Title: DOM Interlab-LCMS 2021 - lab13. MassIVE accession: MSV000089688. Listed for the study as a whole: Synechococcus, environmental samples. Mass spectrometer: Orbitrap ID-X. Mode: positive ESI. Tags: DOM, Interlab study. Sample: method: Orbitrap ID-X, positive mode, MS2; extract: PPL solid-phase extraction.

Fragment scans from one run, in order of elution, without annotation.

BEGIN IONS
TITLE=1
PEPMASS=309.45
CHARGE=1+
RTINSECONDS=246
59.11 13
228.29 3
231.34 8
233.36 9
247.39 7
249.37 4
263.40 6
273.39 8
277.39 6
291.39 10
291.42 21
292.37 6
292.41 10
309.41 9
309.45 100
309.49 30
309.53 5
END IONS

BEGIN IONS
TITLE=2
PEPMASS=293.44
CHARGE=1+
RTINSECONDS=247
124.20 3
127.16 2
139.18 3
169.22 2
173.55 4
215.33 7
233.32 3
233.36 5
243.35 9
247.39 5
248.37 4
249.41 3
261.38 7
275.37 4
275.41 18
276.40 7
293.40 13
293.44 100
293.48 14
END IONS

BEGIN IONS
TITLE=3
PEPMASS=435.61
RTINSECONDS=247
97.12 6
111.15 6
113.17 7
134.00 5
157.00 5
173.54 10
173.55 25
221.30 7
247.13 5
377.51 8
383.48 8
395.54 7
404.55 7
417.54 10
417.58 13
418.57 15
419.56 16
435.53 6
435.57 47
435.61 100
435.65 48
435.68 10
END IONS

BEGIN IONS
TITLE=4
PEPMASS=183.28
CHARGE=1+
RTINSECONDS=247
55.11 10
67.12 6
72.15 5
79.13 7
81.15 6
85.04 100
86.18 11
93.16 12
95.18 14
103.07 23
107.19 5
111.15 5
117.09 7
118.10 7
121.10 8
121.18 6
125.18 10
125.22 5
126.11 7
144.14 8
149.24 8
167.27 6
END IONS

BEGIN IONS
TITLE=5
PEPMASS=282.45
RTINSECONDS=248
89.15 100
133.22 48
147.09 3
177.29 11
194.31 5
195.32 4
204.30 3
222.37 3
232.33 2
239.39 3
250.35 5
264.38 4
264.42 2
282.38 3
282.41 14
282.45 60
282.49 21
END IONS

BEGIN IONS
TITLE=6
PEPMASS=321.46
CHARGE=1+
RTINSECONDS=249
173.55 3
219.33 4
229.32 3
243.35 3
245.37 7
259.40 4
261.38 3
275.41 3
277.43 4
280.40 3
289.40 11
303.40 2
303.43 21
304.42 3
321.46 100
321.50 19
END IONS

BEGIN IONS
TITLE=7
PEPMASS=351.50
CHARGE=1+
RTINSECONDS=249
69.10 3
120.20 6
173.54 10
273.39 6
274.38 6
289.44 6
301.42 10
305.45 6
310.44 21
319.45 18
333.47 35
334.46 13
335.46 6
351.47 12
351.50 100
351.54 70
351.58 8
END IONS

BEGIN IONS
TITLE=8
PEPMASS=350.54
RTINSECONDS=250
115.15 2
205.30 3
277.39 3
291.42 3
301.42 6
305.45 3
309.45 3
310.44 10
319.44 10
332.51 10
333.44 4
333.47 17
350.47 9
350.51 21
350.52 4
350.54 100
350.58 10
END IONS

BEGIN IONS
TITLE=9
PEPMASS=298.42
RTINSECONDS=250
74.10 7
146.85 6
175.25 10
192.29 16
224.35 41
234.34 15
238.34 17
252.37 17
252.41 19
263.35 11
280.40 25
280.43 17
280.47 13
298.42 83
298.44 20
298.46 99
298.48 19
298.50 100
END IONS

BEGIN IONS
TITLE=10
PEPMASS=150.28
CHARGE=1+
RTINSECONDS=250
91.14 100
119.20 21
150.28 13
END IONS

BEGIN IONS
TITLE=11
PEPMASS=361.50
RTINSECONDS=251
97.12 9
126.18 27
129.15 25
138.19 87
144.21 18
159.13 7
168.23 22
173.54 12
173.55 28
176.27 16
186.26 12
246.25 10
264.43 12
282.46 28
301.42 14
324.00 7
327.43 22
343.47 17
361.42 8
361.50 86
361.54 100
361.57 72
END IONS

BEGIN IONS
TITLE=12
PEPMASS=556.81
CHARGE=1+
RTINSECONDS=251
83.13 8
88.16 4
110.17 4
124.20 17
150.28 3
156.26 3
160.26 5
174.29 100
175.29 10
182.26 3
200.29 5
218.32 5
352.55 4
353.55 2
366.58 8
367.58 2
521.65 4
556.74 3
556.81 5
END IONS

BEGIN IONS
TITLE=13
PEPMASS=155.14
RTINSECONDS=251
55.11 3
69.14 3
71.12 3
73.01 19
73.15 8
79.13 6
81.15 6
85.15 3
91.04 17
95.11 3
95.14 8
95.18 3
99.14 3
109.07 3
109.17 5
109.21 3
114.08 25
114.20 100
132.11 7
141.19 3
155.22 4
155.31 15
END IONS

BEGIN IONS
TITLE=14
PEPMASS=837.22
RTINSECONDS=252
93.23 6
106.18 5
108.16 6
112.65 5
113.87 6
119.86 6
126.18 7
128.20 7
131.52 6
148.74 8
149.50 8
159.10 7
173.26 12
173.54 100
186.68 9
196.88 8
224.12 8
316.46 14
351.46 8
629.89 9
784.04 11
804.53 9
END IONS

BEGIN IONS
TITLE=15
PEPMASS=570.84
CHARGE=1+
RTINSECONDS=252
83.13 14
96.70 3
116.19 3
124.20 37
125.20 3
142.23 19
150.28 7
173.54 18
173.55 9
174.29 100
175.29 12
184.28 4
202.31 3
209.76 3
262.91 3
271.24 3
412.46 3
444.53 3
528.68 3
554.70 3
570.84 9
570.89 4
END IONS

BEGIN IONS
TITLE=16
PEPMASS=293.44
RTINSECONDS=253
70.13 7
73.14 6
123.20 4
130.21 5
149.18 5
191.27 4
215.33 6
231.34 4
233.36 6
243.35 13
261.38 8
275.38 4
275.41 21
276.40 6
293.41 12
293.44 100
293.48 13
END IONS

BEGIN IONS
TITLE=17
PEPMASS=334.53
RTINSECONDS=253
69.10 1
146.85 1
164.31 4
236.41 4
275.37 2
289.40 2
289.44 3
292.44 2
303.40 2
303.43 4
316.50 3
317.43 4
317.46 9
334.46 6
334.48 3
334.50 26
334.53 100
334.57 4
END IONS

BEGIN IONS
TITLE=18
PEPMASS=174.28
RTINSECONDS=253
55.07 10
55.11 45
69.14 30
83.17 79
86.18 16
93.16 19
110.21 15
111.19 62
118.97 2
121.18 11
128.23 50
138.23 18
139.21 100
146.20 13
156.26 100
157.24 15
174.23 78
174.26 15
174.29 42
END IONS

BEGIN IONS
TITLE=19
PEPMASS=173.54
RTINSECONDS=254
52.95 4
55.07 14
55.11 50
65.04 4
67.12 13
69.14 38
83.17 66
86.18 23
93.16 19
110.21 13
111.19 61
128.23 55
130.19 13
138.23 24
139.21 89
146.20 18
156.26 100
157.24 14
173.28 15
END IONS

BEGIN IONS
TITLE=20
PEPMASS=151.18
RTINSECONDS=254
67.12 3
89.15 3
91.14 53
92.15 100
95.18 3
105.17 3
119.20 4
120.21 27
123.20 7
151.23 3
151.27 4
151.28 19
END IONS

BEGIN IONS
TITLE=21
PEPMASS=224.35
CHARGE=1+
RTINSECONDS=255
58.12 8
79.13 11
91.14 8
93.16 35
114.08 57
121.18 15
132.11 31
136.21 6
142.10 19
155.14 7
160.13 30
164.27 7
165.22 28
178.30 35
183.17 7
192.29 9
201.24 7
206.32 44
224.31 15
224.35 100
224.39 41
224.42 6
END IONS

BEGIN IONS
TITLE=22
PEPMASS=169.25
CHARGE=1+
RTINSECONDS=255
55.07 7
67.12 6
71.12 19
79.13 8
81.15 41
83.13 7
85.15 18
95.14 10
95.18 9
99.14 25
109.17 47
111.15 6
123.17 4
123.20 25
127.20 100
128.15 3
141.23 24
151.23 29
169.22 3
169.25 80
END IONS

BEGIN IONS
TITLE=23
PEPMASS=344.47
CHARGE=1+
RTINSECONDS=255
89.15 42
127.17 5
133.22 25
146.84 4
146.85 4
177.29 7
189.28 6
263.35 8
263.39 6
281.38 10
291.41 10
309.40 17
309.44 15
327.43 12
327.53 28
344.49 18
344.53 100
344.55 53
344.60 6
END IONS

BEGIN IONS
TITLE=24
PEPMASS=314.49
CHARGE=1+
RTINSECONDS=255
87.13 29
89.15 61
103.14 100
131.20 22
133.22 29
147.21 9
149.21 16
163.26 9
175.27 13
177.29 16
226.37 12
240.40 30
251.40 16
279.42 8
297.45 50
314.49 16
314.51 54
END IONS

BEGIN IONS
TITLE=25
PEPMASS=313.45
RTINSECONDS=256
87.13 29
89.15 67
91.14 20
103.14 100
131.20 23
133.22 35
137.20 26
149.17 9
179.25 27
240.40 19
249.15 13
250.36 17
251.40 18
295.42 18
296.41 32
297.45 54
313.45 36
313.46 29
313.49 69
END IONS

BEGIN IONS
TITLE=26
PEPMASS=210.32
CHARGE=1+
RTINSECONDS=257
81.15 9
87.04 7
87.05 4
95.14 7
109.17 6
118.15 6
127.20 12
128.15 7
129.08 3
146.17 17
150.24 11
168.27 6
169.25 31
173.54 11
178.26 14
192.29 11
192.33 14
210.28 29
210.30 15
210.32 33
210.36 100
210.39 29
END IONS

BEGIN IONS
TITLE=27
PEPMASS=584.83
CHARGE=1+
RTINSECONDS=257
100.69 20
111.15 21
129.23 21
146.84 30
146.85 24
146.86 24
167.25 55
170.25 100
173.54 35
173.55 23
184.28 33
184.35 62
202.31 76
284.47 83
377.90 23
485.77 29
548.69 22
550.71 24
557.40 21
567.73 28
584.79 60
584.84 31
END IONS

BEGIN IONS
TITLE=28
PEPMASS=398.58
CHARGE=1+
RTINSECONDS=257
173.54 15
317.42 17
335.45 13
345.44 15
345.48 14
362.52 14
363.43 5
363.47 26
363.50 17
380.51 12
380.55 40
381.50 23
381.55 12
382.50 9
398.54 20
398.58 100
398.61 12
END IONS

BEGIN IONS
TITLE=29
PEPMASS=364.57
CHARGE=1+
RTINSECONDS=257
70.13 2
110.17 3
124.24 4
169.22 4
173.54 6
177.23 1
305.42 4
315.45 2
323.44 5
333.44 3
333.47 4
346.47 3
347.47 8
347.50 7
364.50 12
364.54 37
364.57 100
364.61 3
END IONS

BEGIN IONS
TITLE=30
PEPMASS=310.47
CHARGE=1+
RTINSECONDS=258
88.13 12
132.21 4
149.24 3
160.23 6
165.25 4
190.31 5
192.29 10
208.34 4
250.39 15
252.37 4
268.42 5
310.40 4
310.44 5
310.47 100
310.51 27
310.54 7
END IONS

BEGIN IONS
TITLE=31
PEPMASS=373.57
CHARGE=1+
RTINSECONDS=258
81.11 3
84.16 6
86.18 8
129.23 6
146.85 2
186.28 5
227.36 17
271.40 15
293.39 7
311.42 6
314.49 9
321.41 5
339.44 13
357.47 5
358.53 6
373.51 8
373.55 8
373.57 100
END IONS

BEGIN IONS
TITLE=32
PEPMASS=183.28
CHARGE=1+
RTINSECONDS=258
57.00 4
71.12 24
73.01 6
81.15 14
93.16 12
95.14 11
95.18 20
97.16 22
99.14 100
109.17 8
114.08 26
119.20 9
123.20 33
125.18 26
127.20 14
132.11 13
137.23 22
151.19 5
155.26 22
160.13 4
165.25 31
183.28 57
END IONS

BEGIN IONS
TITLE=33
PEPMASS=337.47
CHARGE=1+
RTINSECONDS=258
173.55 7
274.38 6
277.39 11
278.38 6
291.42 6
292.41 9
293.44 6
301.42 18
305.42 16
305.45 6
319.45 27
319.48 9
320.43 14
337.47 85
337.51 100
337.55 27
END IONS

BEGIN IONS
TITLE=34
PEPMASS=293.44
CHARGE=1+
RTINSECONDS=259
69.10 2
70.13 5
85.11 2
130.21 7
136.21 5
145.19 2
146.20 6
146.85 2
191.27 4
207.32 4
215.33 5
233.36 3
243.35 15
248.20 2
261.38 7
275.37 4
275.41 16
276.40 6
293.40 9
293.44 100
293.48 15
END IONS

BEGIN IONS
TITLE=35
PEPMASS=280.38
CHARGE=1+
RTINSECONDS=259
113.14 11
136.20 29
160.22 5
178.25 3
188.24 100
206.27 18
216.27 2
220.30 34
248.32 11
262.37 4
280.38 70
280.43 10
280.47 18
END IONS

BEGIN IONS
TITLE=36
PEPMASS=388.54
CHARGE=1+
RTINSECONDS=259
87.13 11
129.18 11
173.54 23
223.28 6
289.39 15
293.36 6
307.39 16
307.42 20
317.42 11
325.41 22
325.45 11
335.41 10
335.44 29
353.44 27
353.47 36
370.54 11
371.50 18
388.53 14
388.56 55
388.60 100
388.66 28
END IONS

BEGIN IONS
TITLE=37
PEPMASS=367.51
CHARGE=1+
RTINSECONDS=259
164.23 9
182.30 10
270.44 29
290.39 11
304.42 16
307.43 12
327.40 18
332.44 13
333.43 11
335.46 20
349.49 39
350.43 6
350.47 27
350.51 10
351.49 10
367.43 14
367.51 87
367.55 100
367.59 25
END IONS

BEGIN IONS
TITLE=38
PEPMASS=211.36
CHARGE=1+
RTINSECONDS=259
55.07 4
65.09 5
69.14 100
81.15 10
83.13 10
86.15 17
87.17 16
88.13 10
96.18 49
110.21 12
116.19 11
129.22 29
132.11 6
150.09 5
154.24 16
168.30 14
173.17 9
173.54 21
173.55 10
196.33 11
197.28 13
200.21 36
END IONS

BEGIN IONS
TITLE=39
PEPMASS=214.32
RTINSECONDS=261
55.07 3
69.14 45
86.15 8
96.18 16
97.16 6
110.21 5
114.20 5
126.22 4
129.22 11
132.06 4
132.10 4
136.21 5
150.11 2
154.24 8
168.30 7
200.21 15
214.24 2
214.32 7
214.33 8
214.36 100
214.39 7
214.47 13
END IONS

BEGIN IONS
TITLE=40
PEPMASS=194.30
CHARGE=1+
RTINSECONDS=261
58.12 6
71.01 4
110.07 3
112.08 6
130.15 4
134.19 4
135.18 25
136.21 6
148.22 5
149.19 7
149.21 5
150.20 5
150.24 7
153.21 4
167.22 39
173.54 14
173.55 8
179.26 7
194.27 16
194.30 100
194.31 46
194.35 14
END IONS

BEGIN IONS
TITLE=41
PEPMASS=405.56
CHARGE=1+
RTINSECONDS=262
69.10 2
100.17 4
126.19 7
128.17 2
137.17 2
140.18 2
146.23 5
154.21 16
166.23 6
196.27 5
197.27 4
238.32 6
256.35 5
286.39 77
287.39 6
353.44 2
365.50 4
405.49 2
405.53 8
405.56 100
405.61 12
405.64 4
END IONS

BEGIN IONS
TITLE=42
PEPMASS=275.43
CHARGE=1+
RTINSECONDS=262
69.14 6
84.13 51
86.18 100
116.19 5
132.23 60
144.21 27
162.24 4
170.29 4
198.31 8
212.34 7
257.38 7
258.39 15
275.38 5
275.41 20
275.43 22
275.45 9
END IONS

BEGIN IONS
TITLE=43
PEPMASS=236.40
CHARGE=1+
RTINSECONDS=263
81.15 2
110.07 1
148.26 2
154.10 1
162.29 3
163.30 9
164.31 2
173.15 1
176.28 2
176.32 2
177.33 3
190.31 2
190.35 2
218.33 3
218.37 3
236.29 1
236.33 3
236.36 15
236.40 100
236.43 13
END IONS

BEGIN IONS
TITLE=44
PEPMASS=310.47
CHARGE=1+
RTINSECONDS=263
88.13 100
89.13 21
103.14 18
135.18 17
150.25 15
161.26 24
165.25 14
166.26 20
192.29 19
193.30 30
209.34 21
251.40 44
252.37 17
253.38 40
293.40 15
293.44 27
294.39 27
294.43 19
END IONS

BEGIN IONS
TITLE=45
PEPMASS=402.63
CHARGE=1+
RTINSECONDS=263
89.15 31
123.24 13
133.22 28
145.19 10
202.31 64
239.39 100
240.39 11
301.44 9
321.45 8
331.41 3
339.44 9
349.44 9
349.47 13
367.47 14
367.50 20
402.56 9
402.59 14
402.61 26
END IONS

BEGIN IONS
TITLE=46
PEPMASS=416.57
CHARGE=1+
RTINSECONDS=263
275.36 19
289.36 10
289.39 27
303.39 21
317.42 35
321.42 24
335.41 10
335.45 43
345.44 22
353.44 15
353.47 57
363.43 10
363.47 54
363.50 22
381.46 28
381.50 100
381.53 35
399.49 16
399.52 69
416.56 37
416.59 36
416.62 52
END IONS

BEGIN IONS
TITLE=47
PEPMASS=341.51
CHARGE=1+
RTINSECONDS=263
98.19 2
207.31 3
251.39 3
261.37 2
278.38 3
282.44 22
283.44 2
307.42 3
323.48 2
324.43 4
324.47 3
325.45 5
326.47 4
341.47 4
341.51 100
341.55 14
END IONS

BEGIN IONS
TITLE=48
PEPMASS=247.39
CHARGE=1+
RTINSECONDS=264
85.11 1
99.14 1
115.15 1
137.16 1
169.22 2
170.22 1
173.54 2
174.29 1
186.30 3
187.27 2
188.28 2
191.27 2
201.34 18
203.28 1
206.31 4
229.32 2
229.36 32
233.29 1
247.32 3
247.35 15
247.39 100
247.43 3
END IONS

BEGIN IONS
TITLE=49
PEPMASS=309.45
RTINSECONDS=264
59.11 15
88.13 100
132.21 16
149.24 24
160.23 18
165.25 32
191.30 21
192.29 40
208.34 22
247.39 22
250.39 58
252.37 43
265.42 38
291.42 27
309.45 92
309.49 41
END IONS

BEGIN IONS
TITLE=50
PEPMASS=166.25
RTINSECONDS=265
55.07 3
58.12 5
66.10 2
85.04 3
93.16 5
95.18 7
105.17 44
106.17 4
110.17 5
110.21 9
120.20 7
123.20 4
124.20 5
125.18 5
138.23 46
143.11 4
148.22 8
155.17 2
166.21 3
166.25 100
166.29 29
166.32 5
END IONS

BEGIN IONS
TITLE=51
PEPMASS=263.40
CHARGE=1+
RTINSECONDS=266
88.13 6
146.20 29
173.54 8
204.30 26
205.30 13
215.29 8
215.33 8
219.33 7
220.31 7
221.35 8
233.32 11
233.36 14
247.35 100
247.39 17
248.34 7
248.37 12
END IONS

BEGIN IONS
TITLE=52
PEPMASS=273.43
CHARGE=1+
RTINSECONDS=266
69.10 3
70.13 4
111.15 5
151.23 4
157.21 4
197.30 3
212.30 4
225.33 7
226.33 53
227.34 10
238.42 3
240.36 69
244.36 4
255.37 10
255.40 100
260.29 6
273.25 13
273.39 21
273.43 98
273.47 12
END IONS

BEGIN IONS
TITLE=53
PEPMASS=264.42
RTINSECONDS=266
93.13 3
109.17 11
123.20 4
127.20 5
129.14 3
169.25 8
183.28 7
204.30 8
229.33 6
232.33 4
246.36 10
246.39 6
247.35 13
264.35 13
264.38 31
264.40 100
264.42 68
264.46 49
END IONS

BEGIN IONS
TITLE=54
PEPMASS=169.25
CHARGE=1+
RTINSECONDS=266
55.07 3
79.13 7
81.11 4
81.15 19
83.13 7
91.14 4
95.14 6
95.18 6
99.14 4
107.19 4
109.14 4
109.17 100
111.15 70
123.20 26
127.20 5
128.15 3
137.16 10
141.19 4
151.23 29
169.22 30
169.24 5
169.25 16
END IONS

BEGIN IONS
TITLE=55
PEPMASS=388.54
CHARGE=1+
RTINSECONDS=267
71.16 11
84.13 3
90.14 4
116.19 5
149.17 100
167.20 12
168.23 18
172.23 7
173.26 3
173.55 3
196.25 13
215.32 5
238.31 3
243.34 10
274.36 4
351.50 3
373.50 3
373.55 2
END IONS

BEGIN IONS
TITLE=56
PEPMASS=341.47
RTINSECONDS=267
217.30 3
232.33 3
267.40 3
282.44 16
296.37 2
306.40 3
307.42 4
323.48 4
324.43 7
324.47 4
325.41 3
325.45 5
326.47 3
341.46 3
341.47 4
341.51 100
341.55 15
END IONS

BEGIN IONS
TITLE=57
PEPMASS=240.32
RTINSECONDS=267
59.11 30
69.90 4
101.16 100
152.22 9
157.93 4
173.54 36
180.28 16
208.30 9
222.37 23
232.22 4
240.32 99
240.36 24
240.43 79
END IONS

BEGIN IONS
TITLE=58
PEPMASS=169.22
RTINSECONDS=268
55.07 6
67.12 4
71.12 3
79.13 7
81.11 4
81.15 25
83.13 6
95.14 4
95.18 5
99.14 3
107.19 4
109.17 100
111.15 61
123.20 31
127.20 6
128.15 6
137.16 5
141.19 4
146.17 3
151.23 27
169.22 35
169.25 16
END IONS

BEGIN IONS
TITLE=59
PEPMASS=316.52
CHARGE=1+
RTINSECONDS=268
62.12 5
81.15 7
84.16 3
102.19 100
103.20 2
115.15 5
123.24 24
128.23 4
184.35 2
316.53 68
END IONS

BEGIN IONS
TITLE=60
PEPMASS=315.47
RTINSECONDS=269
62.12 5
81.15 8
84.16 4
102.19 100
115.15 4
123.24 23
128.23 4
149.21 9
173.54 3
184.35 2
315.45 4
315.48 11
315.52 3
315.55 3
END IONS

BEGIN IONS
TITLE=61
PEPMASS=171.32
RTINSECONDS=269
55.11 39
72.12 81
83.13 17
83.17 21
89.04 9
89.16 59
95.14 53
97.10 14
107.19 12
111.14 13
111.15 26
111.19 10
125.18 10
130.14 15
135.21 13
146.85 10
153.24 17
157.21 13
171.26 10
171.27 12
171.31 19
171.32 100
END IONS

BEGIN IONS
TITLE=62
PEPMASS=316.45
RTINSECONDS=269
62.12 6
81.15 6
84.16 3
102.19 100
115.15 5
123.24 25
128.23 4
184.35 2
316.47 2
316.53 70
END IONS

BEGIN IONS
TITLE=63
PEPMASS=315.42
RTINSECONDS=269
62.12 4
69.10 3
70.13 5
81.15 10
84.16 5
102.19 100
105.14 8
115.15 5
123.24 26
128.23 4
149.21 37
173.54 5
197.24 3
215.27 3
219.28 3
298.42 5
315.41 5
315.45 26
315.47 12
315.48 35
315.52 10
315.55 8
END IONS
